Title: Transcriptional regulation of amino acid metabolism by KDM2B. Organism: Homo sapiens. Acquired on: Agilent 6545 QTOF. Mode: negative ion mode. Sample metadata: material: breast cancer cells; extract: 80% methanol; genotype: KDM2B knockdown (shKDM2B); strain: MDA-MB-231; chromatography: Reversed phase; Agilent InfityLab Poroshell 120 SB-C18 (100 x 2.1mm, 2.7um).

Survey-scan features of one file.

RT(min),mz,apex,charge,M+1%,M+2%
2.69,129.055,1.4e5,-,-,-
2.69,364.119,9.7e4,1,15,-
2.69,215.868,9.6e4,-,-,-
2.69,258.916,5.3e4,-,-,-
2.69,160.024,5.0e4,-,-,-
2.70,273.073,9.0e4,-,-,-
2.70,88.003,5.3e4,-,-,-
2.70,219.931,4.7e4,-,-,-
2.71,227.067,4.1e4,-,-,-
2.71,188.024,4.1e4,-,-,-
2.73,337.045,1.2e5,-,-,-
2.73,136.908,8.7e4,-,-,-
2.73,213.888,5.6e4,-,-,-
2.73,317.098,4.0e4,-,-,-
2.73,360.128,3.7e4,-,-,-
2.74,286.051,8.9e4,-,-,-
2.74,198.807,6.0e4,-,-,-
2.75,400.080,8.2e4,1,15,-
2.76,482.146,6.7e4,1,22,-
2.76,415.231,5.6e4,-,-,-
2.80,479.092,5.3e4,1,22,-
2.80,302.135,4.5e4,-,-,-
2.80,203.936,7.4e4,-,-,-
2.80,274.141,5.8e4,1,10,-
2.81,235.072,4.2e4,-,-,-
2.83,226.884,9.3e4,-,-,-
2.83,228.881,5.2e4,-,-,-
2.83,295.871,4.1e4,1,30,92
2.83,359.157,3.6e4,-,-,-
2.84,102.018,3.3e5,-,-,-
2.84,281.950,7.3e4,-,-,-
2.84,259.894,6.5e4,1,27,-
2.85,271.921,4.0e4,-,-,-
2.87,201.124,3.5e5,-,-,-
2.87,328.117,1.4e5,1,16,36
2.87,202.108,1.2e5,-,-,-
2.87,261.891,6.3e4,-,-,-
2.88,219.077,2.0e5,1,13,-
2.89,146.937,3.1e5,-,-,-
2.89,123.945,5.1e4,-,-,-
2.90,163.005,5.1e4,-,-,-
2.91,322.054,7.7e4,1,12,8
2.91,356.070,5.9e4,1,17,40
2.92,144.065,2.9e5,-,-,-
2.93,324.862,6.1e4,1,14,39
2.94,322.865,7.3e4,-,-,-
2.94,288.885,5.0e4,-,-,-
2.95,286.888,8.4e4,-,-,-
2.96,247.039,1.6e5,-,-,-
2.97,535.155,3.7e5,1,20,4
2.97,335.061,3.4e5,1,11,-
2.97,313.079,1.6e5,1,16,-
2.97,365.050,1.4e5,1,12,-
2.97,325.032,1.2e5,1,12,29
2.97,571.131,1.2e5,1,15,24
2.97,330.070,6.6e4,1,13,-
2.97,709.327,4.7e4,2,62,-
2.98,343.089,1.7e5,1,13,-
2.98,302.066,1.1e5,-,-,-
2.98,413.005,1.0e5,1,13,28
2.98,411.995,6.0e4,-,-,-
2.98,298.070,5.3e4,-,-,-
2.98,550.165,5.1e4,1,23,-
2.98,85.028,4.4e4,-,-,-
2.98,557.136,3.9e4,-,-,-
2.98,397.032,3.8e4,-,-,-
2.99,129.018,2.7e5,-,-,-
2.99,350.072,4.5e4,-,-,-
2.99,447.119,3.9e4,-,-,-
3.00,318.061,2.1e5,1,10,35
3.00,360.072,1.7e5,1,15,-
3.00,328.090,1.5e5,1,12,-
3.00,160.029,4.3e4,-,-,-
3.01,163.005,5.3e4,-,-,-
3.03,335.068,1.9e5,1,10,4
3.03,664.119,1.4e5,1,22,7
3.03,306.076,3.6e4,-,-,-
3.04,249.055,1.0e5,-,-,-
3.05,187.108,1.1e5,-,-,-
3.05,245.114,5.5e4,1,11,-
3.05,278.115,3.8e4,-,-,-
3.06,160.060,5.9e4,-,-,-
3.06,249.992,4.3e4,-,-,-
3.06,224.023,4.2e4,-,-,-
3.07,114.055,1.8e5,-,-,-
3.07,352.875,1.1e5,1,9,90
3.07,260.021,7.7e4,1,10,-
3.08,316.899,1.1e5,1,6,64
3.09,294.110,9.0e4,1,16,-
3.12,360.087,6.7e4,1,16,-
3.12,157.862,4.5e4,-,-,-
3.12,182.045,3.8e4,-,-,-
3.12,194.924,3.7e4,-,-,-
3.13,486.269,7.3e4,1,28,-
3.13,222.043,4.7e4,-,-,-
3.14,235.926,3.6e5,-,-,-
3.14,251.104,1.7e5,-,-,-
3.14,211.873,3.7e4,-,-,-
3.14,489.184,3.6e4,1,21,-
3.15,177.844,6.8e4,-,-,-
3.15,316.531,5.3e4,-,-,-
3.16,103.919,3.9e4,-,-,-
3.17,221.851,1.7e5,-,-,-
3.17,102.955,1.5e5,-,-,-
3.17,363.134,7.3e4,1,16,-
3.17,460.205,4.4e4,1,25,-
3.18,220.855,4.1e4,-,-,-
3.20,218.049,4.3e4,-,-,-
3.20,127.039,4.1e4,-,-,-
3.20,332.147,4.1e4,1,14,-
3.21,174.008,6.6e4,-,-,-
3.21,576.910,3.8e4,-,-,-
3.21,610.114,3.8e4,1,26,-
3.22,179.841,6.4e4,-,-,-
3.23,142.050,1.8e5,-,-,-
3.23,467.091,1.3e5,1,19,8
3.25,328.046,1.5e5,1,10,-
3.26,308.126,3.2e5,1,17,-
3.26,223.848,1.6e5,-,-,-
3.26,202.071,9.0e4,-,-,-
3.26,225.897,9.0e4,-,-,-
3.27,497.103,3.1e5,1,18,9
3.27,130.050,9.7e4,-,-,-
3.27,476.559,4.1e4,2,34,-
3.27,452.167,3.8e4,1,26,-
3.28,326.136,4.7e4,-,-,-
3.30,406.174,6.4e4,1,21,-
3.32,360.142,4.0e4,1,17,-
3.33,220.082,1.2e5,-,-,-
3.33,192.928,8.4e4,-,-,-
3.33,174.044,7.0e4,-,-,-
3.33,266.089,3.8e4,-,-,-
3.34,216.087,1.9e5,-,-,-
3.34,281.115,7.6e4,1,14,-
3.35,251.104,2.6e5,1,13,-
3.36,348.087,2.3e5,1,12,-
3.36,265.859,5.2e4,-,-,-
3.36,291.876,4.0e4,-,-,-
3.38,180.066,5.5e4,-,-,-
3.39,320.173,6.3e4,1,16,-
3.41,258.017,4.0e4,-,-,-
3.42,295.094,3.2e5,1,13,2
3.42,215.139,1.6e5,-,-,-
3.42,231.044,1.3e5,1,9,-
3.43,220.028,6.2e4,-,-,-
3.44,309.109,3.4e5,1,15,-
3.44,316.151,1.9e5,1,14,-
3.47,183.027,4.0e4,-,-,-
3.48,267.856,5.2e4,-,-,-
3.50,283.076,1.2e5,1,13,-
3.51,604.905,7.0e4,-,-,-
3.52,233.096,7.4e4,-,-,-
3.52,365.136,4.9e4,-,-,-
3.52,349.027,3.7e4,1,17,-
3.53,249.055,4.5e4,-,-,-
3.53,178.024,4.0e4,-,-,-
3.53,405.109,3.7e4,-,-,-
3.54,292.131,2.9e5,1,13,-
3.54,625.160,1.3e5,1,24,9
3.54,571.131,1.3e5,1,18,-
3.54,190.001,7.0e4,-,-,-
3.58,113.988,5.6e4,-,-,-
3.58,153.031,4.8e4,-,-,-
3.58,222.852,4.6e4,-,-,-
3.58,357.226,3.9e4,-,-,-
3.58,219.931,3.8e4,-,-,-
3.59,643.117,5.5e4,1,21,13
3.60,423.153,7.8e4,1,21,-
3.61,265.119,2.7e5,1,15,-
3.61,283.068,1.1e5,1,10,-
3.61,462.067,3.7e4,1,19,-
3.61,399.200,3.6e4,1,17,-
3.63,306.059,1.3e5,1,12,-
3.63,373.173,5.2e4,-,-,-
3.64,330.131,5.0e4,1,19,-
3.64,140.993,3.8e4,-,-,-
3.65,497.103,5.5e4,1,20,-
3.67,258.146,3.0e5,1,11,-
3.67,360.142,1.2e5,1,14,-
3.67,231.044,5.3e4,-,-,-
3.67,294.123,4.0e4,-,-,-
3.68,277.087,3.3e5,1,10,-
3.69,287.034,2.2e5,1,11,-
3.69,438.152,5.4e4,1,26,-
3.69,316.899,4.7e4,-,-,-
3.70,190.017,9.4e4,-,-,-
3.70,417.109,8.6e4,1,21,-
3.70,352.875,4.7e4,1,10,81
3.71,228.885,4.6e4,-,-,-
3.72,207.931,1.7e5,-,-,-
3.73,283.068,5.2e4,-,-,-
3.73,185.874,4.2e4,-,-,-
3.74,229.882,8.8e4,-,-,-
3.74,230.883,3.8e4,-,-,-
3.76,376.118,8.4e4,1,19,-
3.76,99.007,7.2e4,-,-,-
3.77,233.096,1.7e5,-,-,-
3.77,358.126,7.4e4,1,16,-
3.78,174.008,7.0e4,-,-,-
3.79,387.225,5.0e4,1,23,-
3.79,595.150,3.8e4,1,20,-
3.80,481.108,8.0e4,1,25,-
3.81,378.098,1.7e5,1,18,4
3.81,160.029,4.4e4,-,-,-
3.81,127.000,4.0e4,-,-,-
3.82,117.054,2.7e5,-,-,-
3.82,161.025,1.8e5,-,-,-
3.82,116.034,1.1e5,-,-,-
3.82,374.157,6.2e4,1,20,-
3.82,271.048,6.2e4,-,-,-
3.82,209.028,5.8e4,-,-,-
3.82,202.037,5.2e4,-,-,-
3.82,289.945,4.9e4,-,-,-
3.82,421.209,4.2e4,1,26,-
3.82,149.006,3.7e4,-,-,-
3.83,219.027,3.2e5,1,13,12
3.83,175.041,2.9e5,-,-,-
3.83,429.076,2.5e5,1,24,33
3.83,294.030,1.9e5,1,12,-
3.83,262.038,1.5e5,-,-,-
3.83,180.066,1.3e5,-,-,-
3.83,100.007,1.2e5,-,-,-
3.83,492.247,1.2e5,1,26,4
3.83,474.074,1.2e5,1,20,5
3.83,263.034,1.1e5,1,21,19
3.83,299.973,9.9e4,1,13,-
3.83,222.030,8.9e4,-,-,-
3.83,593.148,7.3e4,1,27,-
3.83,723.978,7.2e4,1,30,9
3.83,351.133,6.6e4,1,26,-
3.83,318.010,6.0e4,1,14,-
3.83,200.048,5.8e4,-,-,-
3.83,189.020,5.3e4,-,-,-
3.83,413.104,5.2e4,1,29,-
3.83,196.061,4.9e4,-,-,-
3.83,235.022,4.8e4,-,-,-
3.83,212.092,4.7e4,-,-,-
3.83,320.129,4.2e4,-,-,-
3.83,248.033,4.1e4,-,-,-
3.83,548.150,4.0e4,1,33,51
3.83,712.220,3.7e4,1,41,-
3.84,217.034,1.9e5,-,-,-
3.84,214.072,1.4e5,-,-,-
3.84,210.076,1.0e5,1,13,-
3.84,261.042,1.0e5,-,-,-
3.84,329.150,8.6e4,1,27,-
3.84,419.047,8.1e4,1,23,57
3.84,98.948,7.3e4,-,-,-
3.84,234.026,6.2e4,-,-,-
3.84,203.034,5.9e4,-,-,-
3.84,188.021,5.8e4,-,-,-
3.84,351.005,5.1e4,1,24,17
3.84,216.038,5.0e4,-,-,-
3.84,316.151,3.9e4,1,21,-
3.84,428.068,3.7e4,-,-,-
3.85,310.002,3.0e5,1,12,19
3.85,302.136,7.7e4,-,-,-
3.85,291.102,6.4e4,-,-,-
3.85,241.010,5.2e4,-,-,-
3.85,143.070,5.0e4,-,-,-
3.85,187.061,4.2e4,-,-,-
3.85,231.087,4.2e4,-,-,-
3.86,144.034,1.4e5,-,-,-
3.86,308.995,7.5e4,-,-,-
3.86,355.000,7.5e4,-,-,-
3.86,244.130,6.1e4,-,-,-
3.86,366.131,6.1e4,1,18,-
3.86,135.009,5.0e4,-,-,-
3.87,324.914,4.6e4,-,-,-
3.87,326.910,4.4e4,-,-,-
3.88,888.876,5.0e4,2,81,-
3.89,489.129,6.8e4,1,21,-
3.91,317.125,3.9e4,-,-,-
3.92,235.072,3.2e5,1,13,-
3.92,201.124,7.1e4,-,-,-
3.92,379.162,5.2e4,1,22,-
3.93,265.084,3.7e5,1,12,-
3.93,201.801,1.6e5,-,-,-
3.93,193.815,7.4e4,-,-,-
3.93,225.897,6.6e4,-,-,-
3.93,182.896,3.9e4,-,-,-
3.94,330.168,1.6e5,1,16,-
3.94,258.146,7.7e4,-,-,-
3.94,142.995,4.8e4,-,-,-
3.97,185.874,3.9e4,-,-,-
3.98,221.851,1.4e5,1,24,108
3.98,215.868,6.1e4,-,-,-
3.98,179.841,6.0e4,-,-,-
3.98,265.859,4.4e4,-,-,-
3.98,209.833,4.3e4,-,-,-
3.98,267.856,4.2e4,-,-,-
3.98,228.885,4.1e4,-,-,-
3.99,247.112,2.5e5,-,-,-
3.99,205.839,1.4e5,-,-,-
3.99,177.844,6.7e4,-,-,-
3.99,143.070,4.3e4,-,-,-
4.00,229.882,8.9e4,-,-,-
4.02,235.926,3.3e5,-,-,-
4.02,99.007,6.8e4,-,-,-
4.04,331.178,8.6e4,1,17,-
4.04,463.195,5.9e4,1,26,-
4.04,581.192,4.4e4,2,44,-
4.04,587.343,3.6e4,1,37,-
4.05,287.088,3.7e5,1,13,-
4.05,241.083,1.1e5,1,13,-
4.05,277.060,8.3e4,-,-,-
4.06,253.096,8.4e4,-,-,-
4.10,330.168,5.5e4,-,-,-
4.10,280.107,1.2e5,1,11,28
4.10,394.126,4.0e4,1,20,-
4.11,374.158,8.6e4,1,20,-
4.11,179.034,8.3e4,1,10,-
4.11,231.135,6.8e4,1,14,-
4.11,306.076,6.2e4,-,-,-
4.11,541.161,3.7e4,1,23,-
4.12,216.981,1.1e5,-,-,-
4.13,187.061,6.0e4,-,-,-
4.14,279.135,3.7e5,-,-,-
4.14,173.045,3.6e5,-,-,-
4.14,143.070,2.1e5,-,-,-
4.14,362.101,1.1e5,1,17,33
4.14,236.093,9.7e4,-,-,-
4.15,259.130,1.7e5,-,-,-
4.15,317.099,3.7e4,1,20,-
4.17,276.145,1.7e5,1,13,-
4.17,193.016,7.4e4,-,-,-
4.17,188.092,5.4e4,-,-,-
4.18,230.012,2.6e5,-,-,-
4.20,437.168,3.5e5,1,21,3
4.20,441.164,1.5e5,1,23,5
4.21,309.109,1.7e5,1,14,2
4.22,180.033,3.1e5,1,5,5
4.24,346.163,6.0e4,1,19,-
4.25,245.114,3.0e5,1,11,-
4.25,567.917,1.5e5,-,-,-
4.25,225.088,1.1e5,1,12,-
4.25,447.211,4.4e4,1,18,-
4.26,645.250,6.3e4,1,31,-
4.27,312.095,4.4e4,-,-,-
4.30,249.063,7.4e4,-,-,-
4.30,355.097,5.0e4,1,17,-
4.31,237.101,1.8e5,1,9,33
4.32,269.112,6.8e4,-,-,-
4.32,523.168,4.2e4,1,23,-
4.33,702.370,7.4e4,1,38,9
4.34,233.096,4.8e4,-,-,-
4.34,231.087,3.7e4,-,-,-
4.35,192.928,7.0e4,-,-,-
4.36,153.018,7.4e4,-,-,-
4.37,221.093,1.8e5,1,14,-
4.37,231.931,1.7e5,-,-,-
4.37,481.108,1.4e5,1,22,9
4.37,203.034,4.2e4,-,-,-
4.38,352.065,6.0e4,1,16,10
4.38,302.173,5.0e4,-,-,-
4.40,236.059,1.6e5,-,-,-
4.40,258.146,1.2e5,-,-,-
4.40,308.074,5.6e4,1,11,8
4.41,316.151,4.6e4,1,16,-
4.42,432.108,1.8e5,1,19,5
4.42,267.112,1.2e5,1,10,30
4.42,252.053,3.6e4,-,-,-
4.44,318.109,7.2e4,1,15,-
4.46,218.030,1.2e5,-,-,-
4.50,166.013,3.6e4,-,-,-
4.51,163.041,1.1e5,-,-,-
4.51,447.210,6.5e4,1,19,-
4.51,295.107,6.4e4,-,-,-
4.51,521.236,3.9e4,-,-,-
4.52,92.006,1.2e5,-,-,-
4.52,164.024,4.6e4,-,-,-
4.53,244.099,3.4e5,-,-,-
4.53,281.099,3.1e5,1,10,-
4.53,478.241,2.6e5,1,24,-
4.53,342.969,2.0e5,1,10,65
4.53,317.021,9.8e4,-,-,-
4.53,243.103,8.9e4,-,-,-
4.53,280.076,5.6e4,-,-,-
4.53,301.109,5.1e4,-,-,-
4.53,278.059,4.8e4,-,-,-
4.53,294.120,4.2e4,-,-,-
4.53,226.089,4.1e4,-,-,-
4.53,444.203,3.8e4,-,-,-
4.53,322.095,3.6e4,-,-,-
4.54,332.097,3.5e5,1,12,-
4.54,146.081,3.3e5,-,-,-
4.54,316.081,3.1e5,-,-,-
4.54,264.109,2.4e5,1,12,-
4.54,276.062,1.8e5,-,-,-
4.54,302.105,1.8e5,1,16,-
4.54,206.045,1.6e5,-,-,-
4.54,382.939,1.5e5,1,11,12
4.54,459.196,1.3e5,1,24,-
4.54,88.039,1.3e5,-,-,-
4.54,404.941,1.1e5,1,39,92
4.54,318.029,1.0e5,-,-,-
4.54,348.061,9.6e4,-,-,-
4.54,445.199,8.7e4,-,-,-
4.54,344.147,7.0e4,1,15,-
4.54,288.107,6.9e4,-,-,-
